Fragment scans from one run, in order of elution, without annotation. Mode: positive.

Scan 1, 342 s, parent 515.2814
Product m/z | intensity
99.0411 | 5
151.0717 | 5
159.1183 | 5
186.0936 | 5
205.0612 | 6
261.1084 | 14
267.1470 | 6
269.1344 | 100
270.1361 | 19
277.1766 | 13
278.1816 | 5
283.1473 | 5
307.1842 | 5
356.2321 | 6

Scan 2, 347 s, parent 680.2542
Product m/z | intensity
337.1024 | 52
338.1053 | 14
339.1060 | 2
365.1338 | 100
366.1383 | 21
367.1389 | 4

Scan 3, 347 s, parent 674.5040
Product m/z | intensity
109.0961 | 13
136.1058 | 10
149.0557 | 33
163.0718 | 79
171.1097 | 9
233.1764 | 9
253.1510 | 9
265.1014 | 9
337.1044 | 46
359.1390 | 14
359.1797 | 15
363.1783 | 11
365.1352 | 100
366.1297 | 9

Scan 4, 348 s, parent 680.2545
Product m/z | intensity
337.1020 | 51
338.1046 | 7
365.1335 | 100
366.1373 | 20
367.1409 | 4

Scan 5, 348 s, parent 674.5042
Product m/z | intensity
89.0535 | 13
149.0542 | 15
163.0723 | 41
164.0739 | 11
175.1321 | 8
189.1100 | 10
207.0953 | 9
333.1964 | 8
337.1014 | 55
343.1479 | 13
344.1539 | 9
359.1427 | 9
365.1349 | 100
463.2344 | 8

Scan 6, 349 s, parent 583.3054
Product m/z | intensity
125.0942 | 12
149.0547 | 14
177.1060 | 12
227.1278 | 14
267.1585 | 36
285.1206 | 9
337.1028 | 100
338.1076 | 32
343.1877 | 11
395.2037 | 16
409.2084 | 19
410.2005 | 14
423.1917 | 18
583.3133 | 79

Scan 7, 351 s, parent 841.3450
Product m/z | intensity
135.0788 | 7
267.1505 | 5
269.1470 | 5
337.0982 | 9
339.1929 | 7
345.2068 | 5
440.2588 | 5
442.7407 | 7
661.2922 | 6
721.3085 | 7
722.3026 | 5
781.3191 | 26
782.3376 | 10
841.3468 | 100

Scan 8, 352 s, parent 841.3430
Product m/z | intensity
162.0955 | 4
233.1317 | 4
279.1748 | 5
337.1032 | 4
390.2068 | 4
391.2471 | 4
473.1514 | 4
601.2720 | 4
661.2806 | 5
721.2956 | 5
722.3393 | 4
781.3174 | 31
782.3254 | 13
841.3456 | 100

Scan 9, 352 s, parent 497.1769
Product m/z | intensity
133.0636 | 4
133.0849 | 4
149.0586 | 5
157.0795 | 5
164.0783 | 6
181.0495 | 4
233.0743 | 18
261.1030 | 9
305.0939 | 5
348.6902 | 4
381.0843 | 6
381.1168 | 5
437.2294 | 5
497.1724 | 100

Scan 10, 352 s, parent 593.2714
Product m/z | intensity
183.0988 | 9
189.1152 | 11
205.0491 | 14
227.1238 | 9
229.1239 | 10
233.2229 | 9
277.1730 | 17
279.1520 | 39
280.1597 | 10
337.1023 | 100
338.1066 | 23
365.1313 | 21
369.1917 | 9
591.3342 | 11

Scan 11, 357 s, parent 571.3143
Product m/z | intensity
115.0508 | 8
137.0937 | 7
145.0995 | 7
227.1259 | 16
261.1075 | 67
298.1104 | 7
337.1009 | 100
349.1772 | 7
365.1382 | 25
380.2582 | 7
381.1783 | 9
431.0630 | 7
440.9281 | 7
451.2610 | 7

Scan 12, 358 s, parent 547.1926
Product m/z | intensity
117.0722 | 4
123.0771 | 3
125.0912 | 5
233.0787 | 13
236.1396 | 3
307.1840 | 3
307.2241 | 5
318.2111 | 4
335.2223 | 4
337.1023 | 100
338.1013 | 30
361.2365 | 3
399.0747 | 3
545.3615 | 5

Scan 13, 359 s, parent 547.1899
Product m/z | intensity
95.0950 | 3
147.0770 | 3
171.0982 | 3
178.0987 | 3
225.1662 | 3
233.0715 | 3
261.1093 | 4
307.1890 | 3
337.1025 | 100
338.1037 | 19
421.1313 | 2
489.3449 | 3
545.3060 | 3
545.3688 | 4

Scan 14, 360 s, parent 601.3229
Product m/z | intensity
125.0912 | 23
185.0945 | 14
189.1117 | 20
227.1234 | 23
243.1141 | 15
261.1086 | 46
316.2722 | 12
365.1365 | 100
366.1359 | 13
413.2067 | 17
414.2141 | 12
415.2022 | 14
598.3332 | 23
601.3255 | 19

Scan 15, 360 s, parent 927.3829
Product m/z | intensity
107.0804 | 5
177.0501 | 5
245.1362 | 5
281.1629 | 4
365.1354 | 5
376.1847 | 4
425.2379 | 6
591.3119 | 5
807.3569 | 7
867.3527 | 7
868.3645 | 14
923.0111 | 25
924.0315 | 5
927.3835 | 100

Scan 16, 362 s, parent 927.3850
Product m/z | intensity
109.0629 | 3
149.0932 | 3
261.1251 | 3
287.1634 | 3
537.2018 | 3
566.1288 | 3
807.3505 | 3
867.3692 | 16
868.3627 | 5
921.9893 | 4
923.0042 | 11
924.0080 | 8
924.0920 | 4
927.3835 | 100

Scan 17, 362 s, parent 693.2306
Product m/z | intensity
137.0942 | 4
261.1172 | 3
335.2064 | 5
337.1023 | 100
338.1027 | 21
351.2229 | 5
353.0723 | 4
365.1356 | 29
366.1376 | 8
379.1158 | 13
381.0929 | 4
381.1330 | 10
446.3348 | 3
456.2315 | 3

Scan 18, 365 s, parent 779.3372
Product m/z | intensity
119.0798 | 4
123.0759 | 3
233.0719 | 4
261.1151 | 3
293.2148 | 3
365.1313 | 13
366.1298 | 5
370.2290 | 3
437.1933 | 100
438.1899 | 15
439.1954 | 10
513.1789 | 3
567.3009 | 3
693.3684 | 3

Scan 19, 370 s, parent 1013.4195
Product m/z | intensity
125.0600 | 3
273.1557 | 4
337.0993 | 4
338.1075 | 4
512.2584 | 3
632.3144 | 3
643.2968 | 5
648.6677 | 3
894.3956 | 3
953.4028 | 7
954.3903 | 3
955.4388 | 3
1011.6219 | 4
1013.4149 | 100

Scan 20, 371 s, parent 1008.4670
Product m/z | intensity
159.1118 | 24
331.2029 | 28
337.1038 | 20
391.2266 | 32
409.2330 | 25
451.2419 | 100
452.2547 | 32
511.2628 | 41
512.2733 | 23
571.2886 | 53
572.2897 | 19
691.3369 | 15
692.3409 | 19
931.4112 | 15

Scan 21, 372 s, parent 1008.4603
Product m/z | intensity
289.1609 | 42
331.2050 | 53
337.1004 | 86
391.2277 | 56
409.2340 | 56
451.2437 | 94
511.2598 | 54
571.2830 | 100
572.2877 | 60
631.3076 | 67
691.3321 | 42
751.3445 | 65
811.3748 | 44
871.4001 | 59

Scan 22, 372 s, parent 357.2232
Product m/z | intensity
95.0504 | 7
105.0286 | 100
111.0857 | 8
117.0673 | 9
121.0235 | 35
135.0761 | 9
161.0543 | 8
163.0707 | 53
172.9486 | 8
179.0690 | 9
189.0439 | 11
190.9497 | 15
211.1143 | 7
231.0854 | 8

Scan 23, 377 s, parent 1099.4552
Product m/z | intensity
125.0582 | 6
245.1671 | 7
331.2126 | 7
337.1036 | 9
361.1729 | 8
365.1363 | 10
382.1323 | 6
463.3500 | 7
609.8049 | 7
659.3264 | 11
754.5868 | 6
853.8265 | 6
883.2543 | 6
1099.4579 | 100

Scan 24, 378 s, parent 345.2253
Product m/z | intensity
95.0811 | 18
105.0285 | 100
106.0319 | 7
109.0776 | 8
111.0811 | 7
119.0883 | 8
125.0561 | 8
133.0575 | 8
134.9583 | 7
135.0515 | 7
137.0953 | 7
139.0343 | 7
163.0721 | 35
291.0593 | 7

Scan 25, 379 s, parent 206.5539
Product m/z | intensity
75.9408 | 6
92.9940 | 5
105.0291 | 100
131.0413 | 7
160.9896 | 40
161.9912 | 7
165.9915 | 7
166.9864 | 6
178.9997 | 36
181.0319 | 9
184.0015 | 6
197.0089 | 52
199.0413 | 8
202.0045 | 8

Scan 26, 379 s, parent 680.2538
Product m/z | intensity
337.1027 | 54
338.1083 | 12
365.1340 | 100
365.1886 | 3
366.1368 | 24
367.1453 | 4

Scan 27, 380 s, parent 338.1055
Product m/z | intensity
77.0319 | 32
93.0684 | 35
105.0279 | 89
149.0178 | 28
149.0571 | 65
150.0573 | 28
152.0671 | 32
200.9778 | 36
215.0225 | 35
219.0130 | 100
224.0330 | 27
250.1561 | 38
280.1843 | 35
338.1046 | 91

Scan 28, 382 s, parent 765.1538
Product m/z | intensity
337.1047 | 4
371.0745 | 3
373.2280 | 4
389.0889 | 4
451.0347 | 34
452.0364 | 7
453.0290 | 4
469.0455 | 100
470.0479 | 13
471.0508 | 10
669.3348 | 2
763.3966 | 2

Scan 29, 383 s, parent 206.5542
Product m/z | intensity
77.0333 | 10
105.0284 | 88
106.0336 | 8
128.9577 | 8
159.0643 | 8
160.9878 | 22
161.9872 | 8
165.9884 | 12
178.9968 | 19
197.0083 | 100
197.9761 | 9
199.0424 | 17
202.0123 | 25
203.0523 | 8

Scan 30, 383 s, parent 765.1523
Product m/z | intensity
149.0489 | 2
337.1031 | 12
338.1136 | 5
371.0746 | 2
451.0371 | 39
451.1732 | 2
452.0378 | 10
453.0310 | 2
468.0431 | 2
469.0465 | 100
470.0467 | 19
471.0414 | 8

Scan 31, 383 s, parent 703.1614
Product m/z | intensity
149.0567 | 6
285.0639 | 2
334.0870 | 2
385.0970 | 4
389.0452 | 27
390.0473 | 6
391.0410 | 9
391.2035 | 2
393.2579 | 5
407.0550 | 100
408.0599 | 21
409.0533 | 31
410.0537 | 5
425.0684 | 6

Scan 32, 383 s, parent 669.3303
Product m/z | intensity
337.0987 | 7
338.1067 | 7
351.1147 | 12
353.0770 | 100
353.1970 | 9
354.0781 | 23
355.0752 | 13
355.2177 | 20
371.2041 | 11
373.2238 | 76
374.2267 | 15
391.2372 | 24
392.2398 | 7
669.3315 | 14

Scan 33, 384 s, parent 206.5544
Product m/z | intensity
77.0343 | 6
105.0294 | 100
106.0369 | 8
108.0508 | 5
139.0000 | 5
145.0088 | 7
160.9869 | 24
165.9878 | 6
178.9977 | 61
197.0072 | 55
199.0434 | 8
201.0400 | 5
202.0117 | 20
203.0108 | 7

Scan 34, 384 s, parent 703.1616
Product m/z | intensity
149.0558 | 4
163.0731 | 4
215.0216 | 5
285.0612 | 6
337.1036 | 7
338.1028 | 5
371.0690 | 4
389.0458 | 29
390.0490 | 7
391.0387 | 8
407.0540 | 100
408.0585 | 20
409.0543 | 37
410.0573 | 5

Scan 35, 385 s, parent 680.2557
Product m/z | intensity
337.1034 | 42
338.1040 | 11
365.1342 | 100
365.1906 | 2
366.1370 | 21

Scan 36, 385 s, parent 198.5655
Product m/z | intensity
101.0192 | 14
105.0276 | 100
106.0340 | 19
119.0312 | 11
138.0449 | 7
145.0149 | 10
163.0245 | 7
171.0319 | 9
173.0176 | 9
178.9927 | 6
179.0268 | 7
181.0331 | 29
183.0320 | 7
184.8047 | 9

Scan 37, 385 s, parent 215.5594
Product m/z | intensity
77.0314 | 9
92.9980 | 5
105.0291 | 100
106.0344 | 12
116.9989 | 5
147.9821 | 7
160.9877 | 54
165.9892 | 5
178.9981 | 49
184.0026 | 7
197.0077 | 69
199.0438 | 6
202.0126 | 21
203.0152 | 7

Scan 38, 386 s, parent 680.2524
Product m/z | intensity
337.1023 | 49
338.1065 | 10
365.1336 | 100
366.1375 | 19
367.1396 | 3

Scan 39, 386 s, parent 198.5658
Product m/z | intensity
77.0353 | 31
96.0150 | 11
101.0252 | 11
105.0288 | 100
107.0631 | 10
120.0324 | 10
120.9904 | 10
146.0083 | 10
147.9765 | 12
163.0203 | 22
175.0220 | 13
181.0315 | 46
182.0157 | 13
189.0412 | 23

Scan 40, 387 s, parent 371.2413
Product m/z | intensity
92.0510 | 6
93.0625 | 6
105.0284 | 67
105.0874 | 6
123.0750 | 5
149.0549 | 100
169.0605 | 5
215.0176 | 8
227.0551 | 13
245.0648 | 15
246.0673 | 8
247.0859 | 9
267.0501 | 6
369.2495 | 5

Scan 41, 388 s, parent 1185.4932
Product m/z | intensity
147.0844 | 3
295.2323 | 4
337.0938 | 4
462.2733 | 4
525.1637 | 5
555.1002 | 3
623.3072 | 4
684.3526 | 5
784.7202 | 3
872.2780 | 3
873.1577 | 4
915.8055 | 3
1181.5326 | 3
1185.4921 | 100

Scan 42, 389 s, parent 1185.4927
Product m/z | intensity
297.1833 | 4
337.1019 | 21
351.1831 | 4
599.1096 | 5
623.3146 | 5
744.3764 | 6
804.4011 | 5
868.3671 | 4
871.8966 | 4
979.0247 | 5
1181.5438 | 5
1182.5690 | 7
1183.5588 | 5
1185.4935 | 100

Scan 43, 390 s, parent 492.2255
Product m/z | intensity
105.0300 | 15
149.0549 | 37
150.0576 | 9
279.2255 | 8
326.1703 | 9
334.0951 | 100
335.0980 | 24
357.0677 | 7
357.2488 | 8
371.0800 | 9
373.2255 | 11
389.0870 | 9
457.3170 | 7
475.1017 | 15

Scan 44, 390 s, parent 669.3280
Product m/z | intensity
247.0846 | 18
261.0965 | 38
337.1027 | 57
338.1081 | 32
353.0762 | 63
353.1948 | 22
354.0819 | 31
355.2132 | 39
356.2213 | 16
371.2071 | 45
373.2256 | 100
374.2273 | 18
391.2358 | 56
669.3271 | 22

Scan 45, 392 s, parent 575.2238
Product m/z | intensity
117.0654 | 5
149.0537 | 4
205.0487 | 4
231.1443 | 4
233.0715 | 5
245.1393 | 5
261.1082 | 42
262.1082 | 13
337.1024 | 100
338.1031 | 11
339.1118 | 5
364.1925 | 4
365.1327 | 37
366.1350 | 6

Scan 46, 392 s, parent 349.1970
Product m/z | intensity
77.0335 | 4
105.0282 | 58
105.0648 | 4
106.0306 | 8
121.0239 | 99
122.0291 | 8
135.1082 | 6
149.0562 | 100
165.0510 | 86
166.0516 | 20
197.0083 | 5
215.0185 | 5
218.9655 | 3
225.0518 | 5

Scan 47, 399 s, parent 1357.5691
Product m/z | intensity
271.1300 | 7
337.1053 | 10
351.1070 | 6
365.1281 | 13
413.2541 | 8
603.3947 | 6
619.1085 | 7
822.2649 | 6
976.4886 | 7
1031.5160 | 7
1171.5197 | 6
1278.5791 | 6
1353.6282 | 10
1357.5571 | 100

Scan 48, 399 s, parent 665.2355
Product m/z | intensity
337.1022 | 73
338.1074 | 15
351.1182 | 100
352.1234 | 21
353.1236 | 2
663.4034 | 3

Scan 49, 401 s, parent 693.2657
Product m/z | intensity
337.1034 | 2
351.1188 | 62
352.1234 | 16
353.1227 | 3
365.0735 | 3
365.1339 | 100
366.1357 | 16
367.1360 | 3
377.2486 | 2

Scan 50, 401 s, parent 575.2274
Product m/z | intensity
135.1221 | 4
227.1253 | 9
245.1367 | 6
253.1338 | 4
261.1097 | 23
277.2155 | 4
331.1809 | 4
337.1034 | 100
338.1089 | 22
345.1812 | 24
350.2119 | 4
365.1310 | 43
366.1382 | 5
394.9086 | 4

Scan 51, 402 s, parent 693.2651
Product m/z | intensity
149.0569 | 2
168.1022 | 2
337.1075 | 4
351.1180 | 68
352.1220 | 19
365.1333 | 100
366.1359 | 26
367.1459 | 6

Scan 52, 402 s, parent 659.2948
Product m/z | intensity
123.0393 | 3
135.0412 | 4
149.0573 | 14
163.0743 | 7
173.0942 | 3
289.1176 | 6
331.1458 | 3
331.1862 | 3
337.0995 | 21
345.1779 | 100
346.1811 | 19
351.1154 | 8
365.1429 | 3
477.7500 | 3

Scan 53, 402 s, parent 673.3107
Product m/z | intensity
163.0730 | 28
164.0763 | 4
233.0538 | 4
289.1128 | 7
337.1017 | 6
343.1448 | 5
345.1775 | 100
346.1801 | 17
351.1161 | 13
359.1567 | 4
365.1328 | 10
409.1342 | 4
551.2749 | 4
671.4559 | 4

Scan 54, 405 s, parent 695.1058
Product m/z | intensity
89.0560 | 16
133.0830 | 94
175.1028 | 14
177.1089 | 32
210.1064 | 16
221.1375 | 28
247.2044 | 19
283.1753 | 25
291.2320 | 39
351.1178 | 64
365.1330 | 100
366.1343 | 26
381.1093 | 14
693.3517 | 15

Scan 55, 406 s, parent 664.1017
Product m/z | intensity
89.0546 | 24
121.0583 | 14
133.0826 | 53
177.1082 | 24
221.1349 | 21
247.2041 | 16
291.2296 | 38
337.1016 | 100
338.1055 | 29
347.1560 | 40
348.1583 | 17
351.1178 | 64
365.1325 | 22
495.2547 | 12

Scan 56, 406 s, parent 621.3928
Product m/z | intensity
121.0594 | 20
133.0816 | 100
155.0925 | 18
165.0904 | 18
177.1097 | 62
210.1131 | 19
247.2026 | 40
265.1634 | 18
291.2282 | 60
327.1946 | 19
337.1021 | 78
407.2046 | 23
451.2256 | 19
495.2548 | 18

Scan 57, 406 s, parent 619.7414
Product m/z | intensity
89.0541 | 24
121.0607 | 17
131.0656 | 16
133.0825 | 82
165.0903 | 14
175.0949 | 15
177.1090 | 78
221.1364 | 20
247.2002 | 36
283.1677 | 14
291.2316 | 55
337.1021 | 100
451.2245 | 14
495.2562 | 15

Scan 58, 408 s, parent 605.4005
Product m/z | intensity
121.0595 | 21
133.0812 | 100
165.0871 | 34
166.0881 | 21
177.1083 | 75
210.1151 | 16
221.1363 | 21
247.2025 | 47
291.2294 | 65
337.1054 | 39
365.1349 | 23
407.2068 | 26
451.2326 | 29
495.2548 | 19

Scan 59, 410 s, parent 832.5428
Product m/z | intensity
133.0826 | 54
175.0907 | 10
177.1082 | 39
221.1346 | 21
247.2025 | 13
265.1596 | 19
291.2278 | 34
309.1876 | 13
317.2442 | 9
335.2540 | 10
824.0310 | 21
824.5319 | 16
825.0463 | 9
832.5447 | 100

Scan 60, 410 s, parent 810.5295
Product m/z | intensity
89.0546 | 19
131.0649 | 16
133.0823 | 84
175.0939 | 13
177.1077 | 66
221.1357 | 34
247.2028 | 15
265.1599 | 15
273.2211 | 15
291.2288 | 42
292.2325 | 14
802.0147 | 24
802.5229 | 21
810.5334 | 100

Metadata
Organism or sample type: Homo sapiens
Mass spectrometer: maXis
Study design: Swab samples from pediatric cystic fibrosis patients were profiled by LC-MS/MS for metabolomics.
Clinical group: pediatric cystic fibrosis
Method: maXis LC-MS/MS
Data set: Pediatric CF samples
Repository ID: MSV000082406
